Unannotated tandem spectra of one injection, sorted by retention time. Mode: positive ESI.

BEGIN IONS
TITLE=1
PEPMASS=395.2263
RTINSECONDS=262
133.0850 100
177.1114 89
144.0740 68
376.2105 21
221.1426 19
393.2119 19
375.1975 18
243.1158 18
305.1565 17
166.0884 17
END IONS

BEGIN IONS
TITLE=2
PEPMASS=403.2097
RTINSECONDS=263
403.2090 100
133.0855 25
277.0949 22
177.1114 21
233.0681 19
240.1131 19
189.0419 18
144.0758 17
218.0989 16
196.0839 15
END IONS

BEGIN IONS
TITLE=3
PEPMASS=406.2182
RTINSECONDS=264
406.2188 100
403.7154 6
133.0841 6
177.1151 5
404.2124 4
144.0737 4
166.0905 3
403.2045 3
111.0408 2
240.1125 2
END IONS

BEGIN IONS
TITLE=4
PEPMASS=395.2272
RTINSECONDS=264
133.0846 100
177.1106 78
211.0903 68
144.0759 45
131.0703 34
102.0664 29
395.2320 25
347.1674 22
171.0578 22
349.1844 21
END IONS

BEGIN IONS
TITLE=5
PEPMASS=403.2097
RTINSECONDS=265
403.2105 100
133.0844 47
218.0951 36
196.0833 34
233.0707 34
144.0763 30
207.0505 25
177.1122 23
189.0451 23
240.1145 22
END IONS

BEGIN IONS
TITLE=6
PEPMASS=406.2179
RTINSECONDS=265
406.2190 100
133.0842 10
233.0702 10
404.1965 5
381.7042 4
277.0955 4
END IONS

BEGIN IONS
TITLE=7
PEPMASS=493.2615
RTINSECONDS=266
493.2618 100
435.2560 23
436.2614 8
491.2398 8
436.2106 5
428.2256 4
373.2262 4
END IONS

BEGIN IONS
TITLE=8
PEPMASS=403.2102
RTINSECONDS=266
102.0654 100
133.0840 71
218.0986 58
277.0926 56
166.0938 47
189.0414 47
196.0857 46
177.1103 45
144.0777 44
365.1425 41
END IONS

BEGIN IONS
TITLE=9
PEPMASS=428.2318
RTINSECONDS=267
428.2310 100
133.0847 5
425.2220 4
177.1111 4
426.2212 3
425.7247 3
189.0418 3
144.0752 3
233.0700 2
287.1491 2
END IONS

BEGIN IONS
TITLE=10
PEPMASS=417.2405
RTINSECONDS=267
177.1117 100
347.2035 89
133.0854 83
144.0743 44
245.0670 37
227.0597 30
221.1388 22
361.2198 20
102.0656 17
263.0800 15
END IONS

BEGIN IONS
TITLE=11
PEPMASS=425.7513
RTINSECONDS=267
133.0849 100
177.1106 99
233.0699 75
277.0959 52
144.0756 50
196.0858 39
403.2100 38
218.0991 32
189.0423 26
251.0780 26
END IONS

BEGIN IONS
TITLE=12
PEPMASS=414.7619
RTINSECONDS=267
133.0847 100
177.1116 82
227.0594 46
245.0678 46
144.0759 35
124.0790 22
102.0652 21
261.1323 21
305.1566 20
166.0861 20
END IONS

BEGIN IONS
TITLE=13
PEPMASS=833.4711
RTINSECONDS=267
833.4688 100
END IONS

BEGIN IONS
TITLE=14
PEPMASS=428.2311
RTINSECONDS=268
428.2309 100
133.0849 6
144.0774 3
425.2245 3
425.7213 2
233.0647 2
177.1122 2
218.1027 2
166.0891 1
145.0179 1
END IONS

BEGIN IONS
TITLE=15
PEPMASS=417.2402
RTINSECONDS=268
361.2163 100
347.2021 86
133.0862 65
177.1116 34
362.2208 29
144.0718 24
348.2057 22
245.0671 21
188.1020 19
359.2035 15
END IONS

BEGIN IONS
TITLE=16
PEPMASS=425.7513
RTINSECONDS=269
144.0756 100
133.0849 96
177.1119 93
233.0687 86
166.0896 73
403.2078 64
218.0990 62
196.0821 45
424.2295 45
240.1139 44
END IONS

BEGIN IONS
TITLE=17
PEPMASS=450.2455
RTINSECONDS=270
450.2456 100
133.0852 4
447.7365 3
447.2358 3
177.1120 3
448.2371 2
144.0757 1
233.0712 1
166.0902 1
277.0965 1
END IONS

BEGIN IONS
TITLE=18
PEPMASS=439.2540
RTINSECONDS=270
133.0852 100
177.1123 72
144.0743 38
221.1391 19
178.1152 14
331.1731 14
166.0884 12
375.2050 10
89.0590 9
243.1187 9
END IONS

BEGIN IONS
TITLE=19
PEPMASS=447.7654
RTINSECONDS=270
133.0854 100
177.1117 81
144.0767 67
233.0703 56
425.2212 49
277.0936 48
166.0881 37
218.0972 32
145.0159 30
196.0846 30
END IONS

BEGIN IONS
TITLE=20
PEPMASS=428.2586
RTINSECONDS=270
133.0851 100
177.1142 62
102.0655 45
124.0788 29
155.1006 28
131.0683 26
146.0929 24
111.0717 19
425.7206 16
END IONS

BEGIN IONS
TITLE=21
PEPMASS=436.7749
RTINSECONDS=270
133.0846 100
177.1119 65
221.1372 20
144.0754 16
102.0660 15
419.2289 11
166.0889 10
124.0772 9
375.1982 9
347.1710 9
END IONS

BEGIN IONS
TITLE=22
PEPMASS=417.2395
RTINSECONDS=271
361.2184 100
177.1113 38
133.0848 32
303.1785 28
347.2085 26
362.2162 22
221.1403 18
END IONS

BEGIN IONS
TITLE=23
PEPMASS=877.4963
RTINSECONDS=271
877.4954 100
END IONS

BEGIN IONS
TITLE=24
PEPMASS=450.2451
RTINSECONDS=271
450.2441 100
447.2349 4
133.0849 4
447.7367 3
144.0760 3
277.0974 2
177.1104 2
448.2392 2
262.1229 2
189.0435 2
END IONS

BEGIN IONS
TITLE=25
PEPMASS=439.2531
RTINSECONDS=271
133.0846 100
177.1127 60
144.0766 35
166.0909 27
261.1304 20
221.1397 17
199.0915 13
303.1308 11
188.0932 10
124.0757 10
END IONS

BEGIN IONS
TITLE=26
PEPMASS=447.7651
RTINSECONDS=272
133.0848 100
177.1119 95
425.2218 47
233.0684 46
425.7209 40
144.0746 39
221.1381 38
240.1121 37
196.0884 35
189.0414 34
END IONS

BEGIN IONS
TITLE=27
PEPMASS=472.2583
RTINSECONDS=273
472.2585 100
469.2479 4
469.7519 3
133.0859 3
144.0767 3
177.1114 2
470.2490 1
233.0702 1
221.1392 1
188.1020 1
END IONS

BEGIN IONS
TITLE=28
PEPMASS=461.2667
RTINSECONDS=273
133.0853 100
177.1113 73
144.0753 42
391.2301 36
102.0664 20
221.1379 19
166.0881 18
405.2467 12
435.2223 11
331.1755 10
END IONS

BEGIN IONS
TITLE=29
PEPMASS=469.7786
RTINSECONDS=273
133.0850 100
177.1119 83
233.0702 45
144.0755 45
221.1400 33
166.0884 29
277.0934 27
196.0833 22
251.0814 21
321.1226 20
END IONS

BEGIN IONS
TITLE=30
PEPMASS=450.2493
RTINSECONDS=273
450.2449 100
133.0851 34
177.1107 13
102.0663 12
124.0791 8
146.0918 7
447.7379 6
134.0875 5
155.0976 4
448.2444 4
END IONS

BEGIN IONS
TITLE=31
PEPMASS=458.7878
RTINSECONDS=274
133.0848 100
177.1119 95
144.0755 35
102.0653 29
166.0881 16
146.0944 12
124.0791 12
221.1366 11
149.0355 10
188.1003 10
END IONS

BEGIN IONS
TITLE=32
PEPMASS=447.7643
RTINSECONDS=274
133.0848 100
177.1107 49
102.0666 47
144.0751 31
196.0861 27
240.1172 24
425.2245 21
124.0789 21
146.0926 20
233.0686 16
END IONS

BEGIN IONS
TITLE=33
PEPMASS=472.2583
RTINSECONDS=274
472.2571 100
469.2470 5
469.7477 4
177.1122 3
133.0850 3
144.0757 2
470.2513 2
233.0717 1
221.1386 1
166.0900 1
END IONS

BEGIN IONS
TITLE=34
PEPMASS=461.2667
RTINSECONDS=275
133.0857 100
177.1119 72
405.2473 44
391.2291 42
144.0742 32
102.0640 19
221.1368 18
287.1452 17
166.0873 15
131.0677 14
END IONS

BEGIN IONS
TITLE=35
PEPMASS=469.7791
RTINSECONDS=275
133.0852 100
144.0756 71
177.1115 66
166.0882 45
221.1390 27
233.0724 26
447.2316 25
196.0834 24
277.0970 24
321.1197 18
END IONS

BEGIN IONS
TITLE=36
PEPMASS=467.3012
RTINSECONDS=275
133.0853 100
177.1122 95
144.0750 71
240.1130 39
221.1373 38
196.0845 37
447.2371 31
218.0987 26
166.0903 25
102.0660 25
END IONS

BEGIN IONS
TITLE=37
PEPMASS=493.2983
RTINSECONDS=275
493.2984 100
491.2601 12
491.7643 7
144.0762 6
177.1112 6
133.0856 6
166.0881 4
469.2476 2
196.0874 2
375.1970 2
END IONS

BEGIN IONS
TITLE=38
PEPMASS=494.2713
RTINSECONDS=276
494.2716 100
491.7614 4
491.2613 4
144.0759 3
177.1098 3
166.0892 3
133.0849 2
492.2629 2
233.0701 1
221.1389 1
END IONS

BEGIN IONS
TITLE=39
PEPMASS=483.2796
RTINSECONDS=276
133.0855 100
177.1123 91
144.0757 47
166.0878 26
221.1388 16
102.0658 15
124.0792 12
435.2193 11
419.2184 9
178.1148 9
END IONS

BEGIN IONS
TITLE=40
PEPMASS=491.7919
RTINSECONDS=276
133.0849 100
177.1111 76
144.0758 63
166.0891 31
233.0699 22
277.0966 22
218.0998 20
469.2473 19
240.1093 16
188.1021 14
END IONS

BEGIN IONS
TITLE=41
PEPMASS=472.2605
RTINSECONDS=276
472.2567 100
133.0848 23
177.1120 12
102.0654 10
469.7503 7
124.0792 6
469.2444 5
155.0990 4
233.0677 3
178.1155 3
END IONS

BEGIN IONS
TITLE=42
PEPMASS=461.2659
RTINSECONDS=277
133.0856 100
405.2454 96
144.0744 48
166.0874 41
177.1118 37
406.2578 30
391.2307 23
102.0667 22
287.1478 19
178.1185 19
END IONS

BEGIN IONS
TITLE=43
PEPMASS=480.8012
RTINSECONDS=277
133.0851 100
177.1114 69
144.0763 47
155.0979 27
221.1372 25
102.0657 23
166.0867 18
479.2395 15
124.0795 14
134.0885 9
END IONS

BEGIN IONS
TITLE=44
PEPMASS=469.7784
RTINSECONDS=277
177.1131 100
133.0842 96
102.0661 77
144.0767 58
124.0809 30
221.1383 28
155.0962 19
178.1131 19
240.1102 19
196.0840 15
END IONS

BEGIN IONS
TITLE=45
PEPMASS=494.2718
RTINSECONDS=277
494.2710 100
491.2637 4
491.7650 3
133.0855 3
177.1133 3
144.0762 2
492.2698 2
166.0907 1
221.1356 1
188.1040 1
END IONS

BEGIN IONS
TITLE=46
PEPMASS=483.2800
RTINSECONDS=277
133.0849 100
177.1120 76
144.0745 37
221.1379 16
166.0897 16
102.0650 13
435.2159 12
188.1009 12
175.1007 11
479.2465 11
END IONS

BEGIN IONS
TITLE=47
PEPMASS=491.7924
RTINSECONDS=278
133.0855 100
177.1126 53
144.0767 49
233.0687 34
166.0889 33
221.1396 23
469.2489 23
188.1032 22
262.1262 18
240.1088 17
END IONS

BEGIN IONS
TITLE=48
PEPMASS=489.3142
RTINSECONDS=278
177.1120 100
133.0857 94
144.0755 65
166.0898 34
469.2420 24
178.1129 20
277.0968 19
196.0841 18
233.0697 17
321.1260 16
END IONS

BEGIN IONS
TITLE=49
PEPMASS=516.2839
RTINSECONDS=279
516.2845 100
513.7749 3
144.0759 3
133.0853 3
513.2734 3
177.1125 3
166.0892 2
514.2786 2
221.1380 1
233.0702 1
END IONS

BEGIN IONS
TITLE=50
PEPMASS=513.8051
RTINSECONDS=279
133.0855 100
177.1118 91
144.0760 64
166.0892 38
277.0925 23
221.1386 21
188.1023 20
491.2687 16
262.1248 13
233.0683 12
END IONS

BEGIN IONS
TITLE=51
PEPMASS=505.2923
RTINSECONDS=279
133.0851 100
177.1118 67
144.0753 42
166.0903 23
221.1375 14
102.0661 11
134.0897 11
124.0790 10
188.1022 8
449.2727 7
END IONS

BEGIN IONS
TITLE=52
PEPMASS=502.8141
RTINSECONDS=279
133.0853 100
177.1120 83
144.0757 45
221.1382 27
155.0977 18
102.0670 17
178.1165 13
166.0880 13
124.0801 11
463.2485 10
END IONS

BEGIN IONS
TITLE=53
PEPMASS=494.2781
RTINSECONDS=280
133.0847 100
177.1115 58
102.0664 45
124.0792 34
491.7648 23
491.2573 20
146.0954 19
492.2637 14
155.0973 14
178.1151 14
END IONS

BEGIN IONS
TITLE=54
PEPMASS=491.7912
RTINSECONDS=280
133.0853 100
177.1121 50
102.0654 32
144.0762 26
124.0786 24
146.0929 21
221.1397 18
277.0991 12
166.0850 10
174.0706 9
END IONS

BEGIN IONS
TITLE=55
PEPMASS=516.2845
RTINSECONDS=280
516.2832 100
144.0757 4
133.0849 3
513.7762 3
513.2752 3
177.1116 2
221.1396 2
166.0899 1
514.2773 1
277.0953 1
END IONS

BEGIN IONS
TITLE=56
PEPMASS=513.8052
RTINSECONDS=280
144.0758 100
133.0851 92
177.1115 87
166.0891 52
188.1015 24
221.1387 23
218.0975 17
491.2661 16
277.0968 14
210.1170 14
END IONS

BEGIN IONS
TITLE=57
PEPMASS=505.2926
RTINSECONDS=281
133.0850 100
177.1120 99
144.0757 69
449.2712 35
102.0657 26
166.0899 19
435.2509 17
178.1159 14
221.1380 13
419.2278 13
END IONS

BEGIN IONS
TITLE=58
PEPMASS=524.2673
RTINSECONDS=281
133.0855 100
177.1120 88
144.0754 39
102.0660 26
188.1008 18
221.1369 17
155.0968 16
166.0878 15
124.0792 14
134.0872 10
END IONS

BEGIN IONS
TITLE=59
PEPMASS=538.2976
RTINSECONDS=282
538.2974 100
133.0853 3
535.7884 3
177.1116 3
535.2866 2
144.0757 2
166.0895 2
536.2896 1
221.1388 1
188.1015 1
END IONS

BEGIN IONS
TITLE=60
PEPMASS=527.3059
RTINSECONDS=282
133.0851 100
177.1122 75
144.0751 70
166.0880 27
102.0659 22
188.1014 20
221.1386 20
155.0983 11
178.1161 10
124.0791 10
END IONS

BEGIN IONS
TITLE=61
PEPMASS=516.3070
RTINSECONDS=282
133.0854 100
177.1120 73
102.0655 35
144.0761 33
124.0793 32
513.2729 22
146.0923 22
513.7739 20
155.1002 15
491.2547 12
END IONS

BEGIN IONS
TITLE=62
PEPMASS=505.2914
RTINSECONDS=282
133.0840 100
177.1113 83
449.2717 58
188.0965 31
166.0883 26
435.2504 23
221.1398 20
287.1445 16
144.0749 13
END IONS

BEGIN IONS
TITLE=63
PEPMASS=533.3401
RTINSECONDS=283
133.0847 100
177.1120 83
144.0762 55
166.0892 26
221.1379 22
102.0656 16
233.0683 16
188.1027 15
277.0944 13
240.1105 11
END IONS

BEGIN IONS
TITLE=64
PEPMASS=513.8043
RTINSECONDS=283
133.0852 100
177.1114 54
102.0663 46
144.0760 25
166.0889 24
124.0806 20
188.1038 19
146.0929 18
196.0839 11
221.1388 10
END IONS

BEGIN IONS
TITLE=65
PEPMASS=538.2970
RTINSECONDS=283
538.2969 100
133.0851 4
177.1108 4
144.0763 3
535.7897 3
535.2892 2
536.2906 1
166.0879 1
221.1395 1
188.1031 1
END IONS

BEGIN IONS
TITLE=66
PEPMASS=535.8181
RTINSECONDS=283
133.0855 100
177.1121 81
144.0752 68
166.0885 31
221.1375 22
331.1725 17
277.0927 16
188.1040 16
262.1251 14
513.7754 14
END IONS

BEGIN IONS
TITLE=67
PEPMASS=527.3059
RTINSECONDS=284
133.0844 100
144.0746 51
177.1110 48
166.0885 19
221.1387 18
188.0997 14
134.0885 12
479.2473 9
124.0798 9
287.1460 7
END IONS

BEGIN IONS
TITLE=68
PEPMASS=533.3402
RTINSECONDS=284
177.1116 100
133.0857 95
144.0751 64
166.0896 30
221.1407 26
188.1018 18
102.0639 17
233.0678 15
277.0969 15
199.1266 12
END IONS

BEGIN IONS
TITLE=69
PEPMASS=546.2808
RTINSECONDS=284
133.0848 100
177.1117 59
144.0747 26
221.1380 22
124.0791 17
102.0654 15
166.0894 15
131.0675 11
146.0927 11
188.1050 9
END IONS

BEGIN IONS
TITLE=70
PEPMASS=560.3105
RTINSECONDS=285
560.3104 100
133.0850 3
557.8031 3
177.1118 2
144.0758 2
557.3003 2
166.0893 1
558.3032 1
188.1022 1
221.1370 1
END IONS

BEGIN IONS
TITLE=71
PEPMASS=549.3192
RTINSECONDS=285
177.1113 100
133.0854 95
144.0760 56
221.1376 26
166.0890 26
188.1009 24
102.0666 15
523.2737 10
493.2997 10
155.1010 10
END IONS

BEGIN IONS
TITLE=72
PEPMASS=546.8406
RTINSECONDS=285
133.0853 100
177.1126 58
144.0758 34
221.1387 22
166.0885 18
155.0986 15
124.0795 9
102.0657 9
146.0936 8
479.2460 7
END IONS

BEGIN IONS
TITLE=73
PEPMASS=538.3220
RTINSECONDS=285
133.0849 100
102.0662 63
177.1111 51
124.0773 25
146.0926 20
535.7928 20
535.2910 19
166.0917 18
536.2942 15
221.1384 14
END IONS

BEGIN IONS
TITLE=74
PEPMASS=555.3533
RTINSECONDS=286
133.0857 100
177.1119 85
144.0755 77
166.0899 42
155.1000 24
221.1385 22
218.0934 16
102.0652 15
553.3090 14
535.2871 13
END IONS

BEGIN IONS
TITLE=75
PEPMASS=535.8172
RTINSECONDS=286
133.0846 100
177.1110 37
102.0656 29
144.0758 24
166.0892 22
124.0808 16
155.1005 13
134.0866 11
513.7771 10
146.0932 9
END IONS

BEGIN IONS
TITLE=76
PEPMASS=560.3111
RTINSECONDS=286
560.3096 100
133.0855 8
177.1118 6
144.0759 4
557.2994 3
557.8019 3
166.0909 2
124.0795 2
102.0653 2
146.0922 2
END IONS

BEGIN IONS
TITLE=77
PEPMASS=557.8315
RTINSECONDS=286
133.0855 100
177.1123 59
144.0755 43
102.0655 25
166.0886 21
124.0792 18
155.0980 18
221.1392 12
146.0954 10
535.2922 10
END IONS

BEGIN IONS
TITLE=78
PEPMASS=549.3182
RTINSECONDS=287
133.0846 100
177.1124 61
144.0745 47
493.3019 35
221.1389 28
166.0873 22
188.1016 21
134.0859 20
435.2252 16
115.9614 15
END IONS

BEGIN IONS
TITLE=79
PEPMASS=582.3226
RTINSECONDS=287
582.3237 100
144.0756 3
579.8150 3
133.0858 2
177.1127 2
580.3162 2
579.3130 2
166.0899 1
221.1383 1
580.8184 1
END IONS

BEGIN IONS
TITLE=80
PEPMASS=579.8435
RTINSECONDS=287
133.0853 100
177.1124 71
144.0755 65
166.0883 35
221.1378 26
188.1026 16
124.0797 11
557.3011 10
178.1160 9
210.1153 9
END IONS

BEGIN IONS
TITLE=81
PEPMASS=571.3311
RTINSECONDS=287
133.0854 100
144.0764 73
177.1118 68
166.0895 27
221.1379 25
188.1023 10
124.0792 8
134.0895 8
102.0659 7
155.0967 7
END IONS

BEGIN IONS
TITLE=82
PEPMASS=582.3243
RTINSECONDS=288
582.3234 100
177.1112 3
133.0853 3
144.0757 3
579.8157 2
166.0899 2
579.3155 2
221.1373 1
580.3133 1
188.1017 1
END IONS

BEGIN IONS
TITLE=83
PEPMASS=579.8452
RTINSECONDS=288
133.0851 100
177.1121 70
144.0761 68
166.0897 62
188.1022 30
221.1387 24
134.0886 15
210.1152 15
375.2010 15
240.1087 13
END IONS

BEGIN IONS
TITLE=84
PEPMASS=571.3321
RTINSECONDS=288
133.0854 100
177.1118 69
144.0763 49
166.0892 25
131.0681 19
221.1380 16
569.3069 14
507.2767 13
155.0973 12
243.1217 12
END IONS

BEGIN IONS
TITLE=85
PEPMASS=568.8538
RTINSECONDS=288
133.0856 100
177.1119 69
144.0757 30
166.0893 23
102.0670 21
146.0903 12
124.0794 10
567.2922 10
221.1389 10
155.0961 8
END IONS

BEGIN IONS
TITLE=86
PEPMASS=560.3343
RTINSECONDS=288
133.0859 100
177.1111 71
166.0883 52
124.0768 27
557.2996 22
102.0665 21
144.0737 21
557.8053 21
558.3033 20
188.1014 19
END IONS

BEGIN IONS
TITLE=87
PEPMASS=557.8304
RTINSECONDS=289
133.0854 100
177.1113 53
102.0659 27
144.0752 22
166.0869 20
124.0792 17
188.1024 15
221.1357 14
146.0916 12
155.0983 12
END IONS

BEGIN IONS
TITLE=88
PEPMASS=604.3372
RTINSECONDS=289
604.3377 100
144.0759 3
133.0858 3
177.1122 2
601.8291 2
601.3257 2
166.0900 2
602.3281 1
188.1038 1
210.1172 1
END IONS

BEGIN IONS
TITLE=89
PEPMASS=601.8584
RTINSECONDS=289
133.0860 100
177.1116 89
144.0757 85
166.0893 65
188.1033 40
221.1384 29
210.1151 16
419.2288 15
232.1281 14
134.0891 14
END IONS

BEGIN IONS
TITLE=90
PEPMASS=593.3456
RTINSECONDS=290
133.0851 100
177.1115 75
144.0761 39
166.0900 29
221.1387 21
188.1031 16
102.0663 16
178.1137 10
124.0786 10
287.1458 7
END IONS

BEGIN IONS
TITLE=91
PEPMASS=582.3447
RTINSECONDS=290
133.0852 100
177.1117 43
102.0661 34
144.0752 22
579.3103 18
124.0789 15
155.0989 15
146.0921 12
166.0881 11
131.0697 10
END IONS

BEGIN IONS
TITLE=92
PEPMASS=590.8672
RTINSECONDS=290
133.0851 100
177.1118 76
144.0765 47
166.0886 41
102.0664 25
188.1032 21
221.1365 21
155.0997 18
199.1261 14
124.0794 14
END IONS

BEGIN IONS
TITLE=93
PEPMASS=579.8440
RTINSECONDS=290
133.0850 100
177.1121 71
102.0647 41
155.0976 38
188.1025 36
144.0757 33
166.0888 25
124.0800 19
221.1386 18
134.0881 13
END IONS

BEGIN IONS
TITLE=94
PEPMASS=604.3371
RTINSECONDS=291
604.3365 100
133.0849 6
177.1117 6
144.0760 4
601.8278 3
124.0806 2
155.0963 2
102.0657 2
166.0900 2
601.3288 1
END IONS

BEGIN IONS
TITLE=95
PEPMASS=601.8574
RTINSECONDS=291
133.0851 100
177.1122 96
144.0762 70
166.0901 51
221.1381 34
155.0972 28
146.0926 25
102.0661 21
124.0793 18
188.1022 16
END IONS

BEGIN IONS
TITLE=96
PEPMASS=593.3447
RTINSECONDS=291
133.0850 100
144.0759 69
177.1114 60
166.0880 40
221.1397 21
287.1463 18
131.0678 18
103.0384 17
537.3230 16
124.0794 15
END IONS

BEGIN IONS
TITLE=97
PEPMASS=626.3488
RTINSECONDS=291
626.3502 100
144.0756 3
133.0855 2
177.1128 2
166.0892 2
623.8417 2
623.3386 2
188.1029 1
221.1375 1
624.3419 1
END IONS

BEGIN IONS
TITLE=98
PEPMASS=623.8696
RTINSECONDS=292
133.0851 100
177.1121 79
144.0756 65
166.0895 51
188.1028 30
221.1378 29
210.1158 13
613.3371 11
134.0882 10
479.2404 9
END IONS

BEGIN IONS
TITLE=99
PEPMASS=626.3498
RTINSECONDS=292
626.3489 100
133.0856 4
144.0761 3
177.1126 3
166.0888 2
623.8404 2
624.3434 2
623.3381 2
188.1024 1
221.1387 1
END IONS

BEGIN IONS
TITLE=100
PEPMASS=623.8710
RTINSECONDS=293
133.0854 100
177.1116 76
144.0759 70
166.0892 56
188.1025 33
221.1396 33
210.1152 18
134.0899 13
525.2878 11
523.2726 11
END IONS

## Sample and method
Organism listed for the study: Homo sapiens
Instrument: maXis
Health: no asthma
Material: child mattress dust
Title: Mattress Dust
Tags: asthma
MassIVE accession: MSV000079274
